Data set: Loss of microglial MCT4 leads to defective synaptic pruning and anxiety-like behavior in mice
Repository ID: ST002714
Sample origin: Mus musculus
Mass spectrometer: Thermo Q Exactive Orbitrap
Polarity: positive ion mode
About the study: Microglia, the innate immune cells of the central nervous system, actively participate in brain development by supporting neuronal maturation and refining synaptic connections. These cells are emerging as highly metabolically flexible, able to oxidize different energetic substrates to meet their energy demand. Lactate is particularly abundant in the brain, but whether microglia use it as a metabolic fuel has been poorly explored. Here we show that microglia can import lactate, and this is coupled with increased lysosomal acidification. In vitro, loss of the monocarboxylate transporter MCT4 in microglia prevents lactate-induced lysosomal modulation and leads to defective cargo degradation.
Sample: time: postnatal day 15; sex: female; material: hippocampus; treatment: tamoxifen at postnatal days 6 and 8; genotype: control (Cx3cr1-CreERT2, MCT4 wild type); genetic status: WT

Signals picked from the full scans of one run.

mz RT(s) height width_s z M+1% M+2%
681.485 106 1.2e5 2 - - -
681.111 106 1.2e5 3 - - -
112.520 106 1.2e5 3 - - -
178.159 106 1.1e5 3 - - -
183.010 106 1.1e5 10 - - -
137.000 106 1.0e5 11 - - -
142.123 106 9.8e4 1 - - -
182.993 106 9.5e4 2 - - -
251.126 106 8.0e4 2 - - -
605.766 106 8.0e4 2 - - -
355.876 106 7.9e4 5 - - -
135.992 106 7.5e4 7 - - -
125.096 106 7.2e4 4 - - -
169.006 106 7.1e4 7 - - -
193.974 106 6.4e4 2 - - -
247.167 106 6.0e4 6 - - -
201.991 106 5.8e4 4 - - -
166.991 106 5.6e4 10 - - -
124.040 106 5.5e4 3 - - -
134.045 106 5.3e4 5 - - -
85.065 106 4.9e4 2 - - -
169.978 107 6.3e5 10 - - -
212.144 107 5.3e5 73 - - -
213.983 107 4.5e5 8 - - -
176.144 107 3.9e5 3 - - -
328.916 107 3.8e5 5 - - -
239.175 107 2.9e5 3 - - -
111.985 107 2.9e5 63 - - -
778.411 107 2.5e5 2 - - -
195.994 107 2.4e5 12 - - -
118.032 107 2.2e5 3 - - -
159.084 107 2.1e5 8 - - -
212.012 107 2.1e5 8 - - -
681.362 107 1.9e5 3 - - -
681.236 107 1.8e5 2 - - -
143.011 107 1.6e5 7 - - -
778.269 107 1.2e5 2 - - -
198.017 107 1.2e5 9 - - -
131.035 107 1.1e5 4 - - -
908.144 107 1.1e5 2 - - -
91.505 107 1.0e5 9 - - -
179.014 107 1.0e5 4 - - -
136.062 107 6.4e4 7 - - -
174.128 107 5.8e4 3 - - -
182.979 107 5.8e4 1 - - -
223.142 107 5.3e5 1 - - -
109.524 107 4.0e5 9 - - -
215.979 107 3.1e5 2 - - -
102.091 107 2.8e5 2 - - -
90.507 107 2.1e5 10 - - -
88.509 107 5.2e5 8 - - -
171.100 107 3.0e5 2 - - -
90.007 107 2.2e5 9 - - -
113.017 107 2.1e5 8 - - -
73.065 107 8.0e4 1 - - -
116.524 107 6.1e4 3 - - -
124.059 107 5.7e4 6 - - -
124.957 107 4.9e4 3 - - -
204.106 108 6.6e5 1 - - -
130.522 108 1.8e5 8 - - -
124.544 108 1.4e5 5 - - -
102.030 108 1.2e5 3 - - -
300.528 108 1.0e5 3 - - -
160.984 108 6.4e4 6 - - -
190.958 108 5.7e4 6 - - -
103.037 108 6.3e4 3 - - -
94.547 108 5.5e4 3 - - -
122.964 108 4.6e4 6 - - -
227.128 108 4.4e4 2 - - -
103.956 108 3.9e4 5 - - -
321.131 108 4.1e5 1 - - -
299.149 108 2.9e5 2 - - -
199.015 108 2.4e5 8 - - -
135.081 108 1.8e5 2 - - -
156.995 108 1.1e5 7 - - -
195.020 108 9.0e4 6 - - -
183.986 108 8.6e4 2 - - -
207.018 108 7.1e4 8 - - -
200.013 108 6.2e4 5 - - -
143.981 108 5.9e4 2 - - -
278.610 108 5.8e4 6 - - -
220.523 108 4.9e4 4 - - -
468.309 108 4.8e4 4 - - -
116.053 108 4.6e4 4 - - -
180.045 109 7.3e5 6 1 8 -
213.142 109 5.6e5 4 - - -
223.989 109 4.4e5 11 - - -
194.022 109 3.9e5 7 - - -
181.015 109 2.8e5 9 - - -
178.991 109 1.6e5 9 - - -
122.097 109 1.6e5 11 - - -
72.937 109 1.5e5 2 - - -
110.029 109 1.1e5 6 - - -
274.274 109 9.4e4 8 - - -
296.147 109 9.0e4 4 - - -
302.305 109 7.5e4 3 - - -
188.958 109 7.1e4 5 - - -
81.070 109 6.2e4 6 - - -
139.999 109 6.0e4 3 - - -
89.002 109 5.6e4 3 - - -
